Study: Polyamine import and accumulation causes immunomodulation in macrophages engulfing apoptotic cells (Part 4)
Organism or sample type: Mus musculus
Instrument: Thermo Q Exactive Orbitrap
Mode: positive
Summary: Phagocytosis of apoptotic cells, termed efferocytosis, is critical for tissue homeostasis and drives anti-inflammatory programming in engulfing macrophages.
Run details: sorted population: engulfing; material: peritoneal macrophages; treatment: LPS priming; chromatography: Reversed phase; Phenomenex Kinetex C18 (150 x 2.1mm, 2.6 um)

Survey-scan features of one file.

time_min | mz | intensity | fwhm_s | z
3.95 | 110.017 | 2.4e6 | 7 | -
3.96 | 98.512 | 6.0e7 | 3 | 1
3.97 | 154.990 | 2.0e8 | 21 | 1
3.97 | 182.985 | 1.2e8 | 26 | 1
3.97 | 89.507 | 4.6e7 | 3 | -
3.97 | 196.016 | 2.7e7 | 11 | 1
3.97 | 172.956 | 1.8e7 | 10 | 1
3.97 | 213.982 | 1.5e7 | 8 | -
3.97 | 152.995 | 1.3e7 | 22 | 1
3.97 | 224.011 | 1.1e7 | 11 | -
3.97 | 138.995 | 9.5e6 | 10 | 1
3.97 | 215.979 | 4.2e6 | 7 | 1
3.97 | 318.886 | 2.0e6 | 9 | -
3.97 | 135.530 | 1.7e6 | 16 | -
3.98 | 88.510 | 2.9e6 | 8 | -
3.98 | 83.061 | 1.5e8 | 5 | -
3.98 | 115.017 | 3.1e6 | 2 | -
3.98 | 90.009 | 2.6e6 | 8 | -
3.99 | 89.507 | 4.6e7 | 9 | -
4.00 | 102.034 | 3.1e7 | 7 | -
4.00 | 153.993 | 3.9e6 | 19 | 1
4.00 | 110.023 | 3.5e6 | 11 | -
4.01 | 68.994 | 3.1e6 | 3 | -
4.01 | 81.521 | 2.8e6 | 2 | -
4.01 | 98.512 | 5.7e7 | 4 | -
4.01 | 328.914 | 6.1e6 | 15 | -
4.01 | 90.507 | 2.4e6 | 8 | -
4.03 | 81.521 | 2.4e6 | 1 | -
4.05 | 83.061 | 1.2e8 | 3 | -
4.05 | 81.521 | 2.7e6 | 1 | -
4.06 | 88.510 | 1.8e6 | 7 | -
4.07 | 110.016 | 2.4e6 | 3 | -
4.07 | 83.061 | 1.3e8 | 2 | -
4.07 | 98.512 | 5.3e7 | 5 | -
4.07 | 168.484 | 1.7e6 | 9 | -
4.08 | 180.990 | 7.1e6 | 26 | -
4.08 | 74.097 | 5.5e6 | 4 | -
4.08 | 200.995 | 3.6e6 | 29 | -
4.08 | 81.521 | 2.4e6 | 5 | -
4.10 | 89.507 | 2.7e7 | 2 | -
4.10 | 102.034 | 2.6e7 | 3 | -
4.11 | 110.017 | 2.3e6 | 10 | -
4.11 | 68.994 | 2.1e6 | 2 | -
4.11 | 98.512 | 5.0e7 | 2 | -
4.11 | 137.987 | 2.0e6 | 22 | -
4.13 | 90.009 | 1.6e6 | 12 | -
4.14 | 83.061 | 9.9e7 | 3 | -
4.14 | 199.987 | 3.3e7 | 14 | 1
4.14 | 169.977 | 1.1e7 | 15 | -
4.14 | 227.982 | 6.0e6 | 12 | -
4.14 | 115.017 | 4.2e6 | 29 | -
4.14 | 304.891 | 2.4e6 | 17 | -
4.14 | 197.992 | 1.8e6 | 14 | -
4.15 | 171.993 | 1.1e7 | 15 | -
4.15 | 186.956 | 6.7e6 | 26 | 1
4.15 | 279.018 | 3.7e6 | 15 | 1
4.15 | 81.521 | 1.9e6 | 2 | -
4.16 | 83.061 | 6.4e7 | 1 | -
4.16 | 68.994 | 1.9e6 | 3 | -
4.17 | 98.512 | 5.3e7 | 3 | -
4.20 | 68.994 | 1.7e6 | 3 | -
4.22 | 128.951 | 3.6e6 | 29 | -
4.22 | 81.521 | 1.8e6 | 5 | -
4.22 | 158.961 | 2.1e7 | 28 | -
4.22 | 110.017 | 1.7e6 | 8 | -
4.23 | 130.966 | 1.6e6 | 35 | -
4.25 | 90.526 | 4.9e6 | 9 | -
4.28 | 113.964 | 5.2e7 | 32 | 1
4.28 | 111.969 | 3.1e6 | 28 | -
4.28 | 287.888 | 2.1e6 | 31 | -
4.30 | 89.507 | 1.6e7 | 2 | -
4.30 | 83.061 | 3.8e7 | 2 | -
4.31 | 176.972 | 3.2e6 | 37 | -
4.32 | 98.512 | 8.0e7 | 2 | -
4.32 | 97.515 | 4.8e6 | 42 | -
4.32 | 77.999 | 2.1e6 | 39 | -
4.32 | 115.964 | 1.6e6 | 2 | -
4.34 | 98.512 | 7.3e7 | 6 | -
4.34 | 83.061 | 3.5e7 | 4 | -
4.34 | 89.507 | 1.4e7 | 4 | -
4.34 | 74.097 | 6.7e6 | 31 | -
4.34 | 99.014 | 4.3e6 | 42 | -
4.38 | 141.959 | 2.3e7 | 38 | -
4.39 | 83.061 | 2.5e7 | 2 | -
4.41 | 131.974 | 1.4e7 | 30 | -
4.41 | 159.969 | 1.2e7 | 13 | -
4.41 | 89.507 | 9.8e6 | 2 | -
4.41 | 115.964 | 1.6e6 | 8 | -
4.46 | 89.507 | 7.4e6 | 3 | -
4.47 | 98.512 | 5.6e7 | 5 | -
4.47 | 90.526 | 8.3e6 | 13 | -
4.47 | 159.969 | 1.3e7 | 5 | -
4.53 | 90.526 | 8.8e6 | 3 | -
4.53 | 83.061 | 1.9e7 | 10 | -
4.56 | 159.969 | 1.2e7 | 2 | -
4.58 | 159.969 | 1.3e7 | 1 | -
4.59 | 90.526 | 8.3e6 | 4 | -
4.61 | 159.969 | 1.3e7 | 2 | -
4.64 | 98.513 | 3.6e7 | 11 | -
4.66 | 159.969 | 1.2e7 | 5 | -
4.66 | 76.040 | 5.9e6 | 51 | -
4.67 | 90.526 | 9.0e6 | 8 | -
4.69 | 83.061 | 1.4e7 | 1 | -
4.69 | 89.507 | 2.7e6 | 6 | -
4.74 | 159.969 | 1.0e7 | 5 | -
4.78 | 90.526 | 9.5e6 | 9 | -
4.78 | 74.097 | 6.7e6 | 9 | -
4.79 | 83.061 | 1.4e7 | 2 | -
4.80 | 159.969 | 8.0e6 | 2 | -
4.82 | 98.512 | 2.5e7 | 4 | -
4.84 | 159.969 | 6.9e6 | 1 | -
4.84 | 76.040 | 6.0e6 | 11 | -
4.85 | 83.061 | 1.6e7 | 3 | -
4.92 | 98.512 | 2.1e7 | 7 | -
4.92 | 159.969 | 6.4e6 | 4 | -
4.92 | 76.040 | 5.4e6 | 3 | -
4.93 | 83.061 | 1.4e7 | 2 | -
4.96 | 90.526 | 8.3e6 | 1 | -
4.96 | 76.040 | 5.8e6 | 4 | -
4.99 | 83.061 | 1.3e7 | 2 | -
